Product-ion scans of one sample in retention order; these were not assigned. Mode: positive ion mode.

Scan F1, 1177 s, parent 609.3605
109.1012 Th, 44
133.1014 Th, 66
155.0310 Th, 80
155.0681 Th, 52
183.0626 Th, 50
184.0732 Th, 100
199.0584 Th, 69
199.0935 Th, 43
271.1156 Th, 43
359.1719 Th, 50
375.1725 Th, 46
535.2492 Th, 59
549.2657 Th, 91

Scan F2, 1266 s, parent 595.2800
461.2260 Th, 6
462.2338 Th, 11
463.2408 Th, 7
507.2432 Th, 6
533.2527 Th, 7
534.2581 Th, 22
535.1603 Th, 5
535.1964 Th, 9
535.2610 Th, 100

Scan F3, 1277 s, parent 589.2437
457.2390 Th, 19
458.2437 Th, 22
459.2489 Th, 10
483.2188 Th, 13
484.2264 Th, 37
485.2332 Th, 90
486.2381 Th, 85
487.2443 Th, 29
489.2419 Th, 16
490.2452 Th, 9
498.2200 Th, 9
499.2230 Th, 9
501.2289 Th, 11
502.2498 Th, 24
503.2547 Th, 17
513.1684 Th, 11
513.2442 Th, 100
514.1702 Th, 7
514.2322 Th, 86
515.2394 Th, 21
529.1611 Th, 7
529.2407 Th, 54
530.2444 Th, 48
531.2482 Th, 12
533.2562 Th, 7
545.2728 Th, 51
546.2761 Th, 47
547.2628 Th, 10

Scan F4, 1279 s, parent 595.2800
461.2289 Th, 6
462.2332 Th, 8
463.2404 Th, 7
533.2529 Th, 6
534.2577 Th, 15
535.1595 Th, 5
535.1935 Th, 7
535.2604 Th, 100

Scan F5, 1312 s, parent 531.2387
429.2140 Th, 1
430.2156 Th, 1
431.2177 Th, 1
443.2235 Th, 2
444.2326 Th, 3
445.2068 Th, 2
445.2544 Th, 1
457.2446 Th, 1
458.2471 Th, 17
459.2605 Th, 9
460.2584 Th, 2
472.2221 Th, 1
473.2333 Th, 7
485.2342 Th, 2
486.2390 Th, 1
487.2500 Th, 1
489.2270 Th, 1
503.2506 Th, 4
504.2488 Th, 2
513.2275 Th, 1
516.2152 Th, 1
517.2227 Th, 2
531.2385 Th, 100

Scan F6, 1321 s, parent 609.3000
461.2274 Th, 5
462.2339 Th, 9
463.2391 Th, 9
495.1574 Th, 8
547.2708 Th, 5
548.2900 Th, 13
549.1729 Th, 5
549.2096 Th, 8
549.2770 Th, 100
577.2747 Th, 4

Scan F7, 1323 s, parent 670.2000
236.1491 Th, 6
496.0927 Th, 4
496.1519 Th, 57
521.1339 Th, 7
522.0320 Th, 5
522.0681 Th, 9
522.1304 Th, 96
523.0358 Th, 5
523.0710 Th, 10
523.1489 Th, 100
524.1580 Th, 8
554.1760 Th, 4
555.1780 Th, 5
595.1775 Th, 5
610.2083 Th, 26

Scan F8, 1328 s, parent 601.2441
455.2337 Th, 9
456.2415 Th, 8
481.2159 Th, 43
482.2098 Th, 61
483.1623 Th, 8
483.2175 Th, 89
484.2375 Th, 6
486.2205 Th, 6
487.2138 Th, 25
498.2147 Th, 4
499.2262 Th, 9
501.2428 Th, 21
509.2122 Th, 14
510.2200 Th, 5
513.2491 Th, 36
514.2522 Th, 60
526.2164 Th, 7
527.2239 Th, 10
541.1581 Th, 10
541.2418 Th, 100
542.2466 Th, 10
545.2368 Th, 19
558.2422 Th, 5
569.2379 Th, 12

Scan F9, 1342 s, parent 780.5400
86.0963 Th, 21
87.0999 Th, 5
104.1072 Th, 5
124.9997 Th, 17
184.0733 Th, 100
185.0769 Th, 35
186.0775 Th, 18

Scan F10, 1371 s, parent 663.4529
327.0780 Th, 4
383.1406 Th, 28
439.2032 Th, 77
440.2072 Th, 5
495.2659 Th, 100
496.2707 Th, 9
551.3272 Th, 6

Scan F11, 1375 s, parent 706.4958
71.0851 Th, 12
124.9992 Th, 7
184.0732 Th, 8
327.0778 Th, 63
328.0816 Th, 31
340.7079 Th, 5
383.1434 Th, 6
439.2023 Th, 37
453.2186 Th, 20
454.2219 Th, 27
495.2655 Th, 100
551.3268 Th, 16
580.3789 Th, 7

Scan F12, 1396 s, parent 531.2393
105.0003 Th, 22
474.2049 Th, 7
475.2494 Th, 6
503.1524 Th, 5
503.1835 Th, 7
503.2440 Th, 100
531.2388 Th, 77

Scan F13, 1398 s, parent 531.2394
105.0003 Th, 22
251.0466 Th, 4
474.2053 Th, 8
475.2502 Th, 6
503.1495 Th, 4
503.1830 Th, 7
503.2437 Th, 100
531.2386 Th, 79

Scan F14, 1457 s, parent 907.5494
96.9705 Th, 5
316.1583 Th, 4
319.9154 Th, 4
393.1737 Th, 4
412.2341 Th, 4
459.2242 Th, 12
460.2298 Th, 6
461.2430 Th, 5
487.2543 Th, 7
533.2543 Th, 100
534.2761 Th, 11
535.2891 Th, 10
547.2795 Th, 7
575.2806 Th, 7
592.2870 Th, 36
593.2949 Th, 80
660.3091 Th, 4
703.2761 Th, 4
723.1089 Th, 4
725.2321 Th, 4
760.8757 Th, 4
811.5987 Th, 23
871.6280 Th, 17

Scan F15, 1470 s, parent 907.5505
67.8973 Th, 5
459.2265 Th, 13
460.2336 Th, 8
461.2414 Th, 4
487.2581 Th, 5
532.2557 Th, 4
533.1905 Th, 8
533.2548 Th, 100
534.2772 Th, 13
535.2855 Th, 13
547.2869 Th, 5
575.2837 Th, 12
592.2888 Th, 47
593.2018 Th, 10
593.2971 Th, 83
797.1375 Th, 4
803.3655 Th, 6
811.4475 Th, 8
811.6002 Th, 23
871.6304 Th, 18

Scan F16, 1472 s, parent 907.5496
51.9524 Th, 4
53.0409 Th, 5
60.0156 Th, 4
85.0134 Th, 5
110.9938 Th, 4
406.0998 Th, 5
459.2294 Th, 13
487.2616 Th, 10
519.2466 Th, 5
533.2551 Th, 100
533.6627 Th, 5
534.2780 Th, 17
535.2878 Th, 15
575.2812 Th, 9
592.2870 Th, 38
593.2963 Th, 80
624.3085 Th, 5
693.6128 Th, 5
803.8511 Th, 6
811.6016 Th, 18
871.6305 Th, 17

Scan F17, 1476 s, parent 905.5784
493.2245 Th, 9
507.2544 Th, 6
567.1522 Th, 6
567.1918 Th, 11
567.2808 Th, 100
568.2852 Th, 5
595.2787 Th, 16
626.1965 Th, 5
626.3005 Th, 31
627.2039 Th, 14
627.3084 Th, 85
628.3098 Th, 4

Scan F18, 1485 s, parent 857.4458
195.0026 Th, 6
270.9855 Th, 50
273.1800 Th, 13
288.9964 Th, 9
329.0273 Th, 63
330.0304 Th, 5
347.1952 Th, 26
453.2797 Th, 4
555.2204 Th, 100
556.2233 Th, 18
629.2356 Th, 23
630.2370 Th, 5
857.4468 Th, 5

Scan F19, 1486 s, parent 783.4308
184.0732 Th, 10
270.9857 Th, 38
273.1800 Th, 25
274.1833 Th, 5
288.9966 Th, 8
329.0274 Th, 41
330.0304 Th, 5
555.1136 Th, 5
555.1516 Th, 10
555.2383 Th, 100
556.2416 Th, 28

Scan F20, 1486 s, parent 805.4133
86.0976 Th, 5
184.0732 Th, 68
198.9624 Th, 5
230.9933 Th, 4
270.9857 Th, 77
271.9892 Th, 5
273.1800 Th, 28
286.9798 Th, 5
288.9963 Th, 15
295.1642 Th, 30
329.0276 Th, 83
330.0319 Th, 9
453.2824 Th, 4
475.2641 Th, 5
555.2206 Th, 100
556.2237 Th, 27
577.2052 Th, 88
578.2081 Th, 24
805.4142 Th, 10

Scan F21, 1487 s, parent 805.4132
146.9822 Th, 5
184.0733 Th, 35
198.9775 Th, 7
270.9858 Th, 78
273.1799 Th, 28
286.9822 Th, 4
288.9968 Th, 15
295.1642 Th, 28
329.0277 Th, 84
475.2668 Th, 5
555.2207 Th, 100
556.2236 Th, 13
577.2055 Th, 86
578.2087 Th, 14
805.4162 Th, 9

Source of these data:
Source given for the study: environmental samples
Acquired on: Q Exactive
Preparation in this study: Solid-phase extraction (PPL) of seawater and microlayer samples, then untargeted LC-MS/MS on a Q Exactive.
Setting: seaspray mesocosm
Material: total organic matter
Extract: solid-phase extraction (PPL)
Project: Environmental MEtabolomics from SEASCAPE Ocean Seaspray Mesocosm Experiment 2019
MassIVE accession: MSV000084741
